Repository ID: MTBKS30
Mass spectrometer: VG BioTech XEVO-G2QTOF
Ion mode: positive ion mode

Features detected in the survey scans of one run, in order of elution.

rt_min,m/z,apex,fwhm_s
5.81,431.223,8.1e2,2
5.81,1085.472,7.2e2,1
5.81,1056.504,7.1e2,1
5.81,1333.621,5.4e2,2
5.81,765.370,2.1e3,3
5.81,735.305,1.9e3,7
5.81,1260.040,6.6e2,2
5.81,95.085,6.0e2,4
5.81,1135.453,1.6e3,2
5.81,124.083,9.6e2,3
5.81,305.247,6.1e2,1
5.81,1412.597,5.6e2,2
5.82,937.515,1.1e3,1
5.82,107.085,9.0e2,7
5.82,421.272,6.7e2,2
5.82,449.232,5.5e2,1
5.82,151.075,8.1e2,9
5.82,1333.597,6.1e2,4
5.82,766.391,5.5e2,1
5.82,1173.469,1.6e3,5
5.82,1349.601,1.1e3,3
5.82,1097.418,7.7e2,1
5.82,551.211,7.2e2,1
5.82,965.362,5.4e2,1
5.82,973.530,1.6e3,6
5.82,1074.505,1.1e3,4
5.82,467.234,6.9e2,2
5.82,382.140,1.1e3,6
5.82,955.522,1.1e3,2
5.82,440.289,1.1e3,2
5.82,766.367,7.2e2,1
5.82,1085.489,6.4e2,1
5.82,706.354,6.3e2,1
5.82,1351.584,5.4e2,1
5.83,602.264,9.1e2,5
5.83,1351.632,6.4e2,1
5.83,570.230,2.0e3,7
5.83,991.542,8.9e2,4
5.83,919.499,6.6e2,2
5.83,1135.419,5.7e2,1
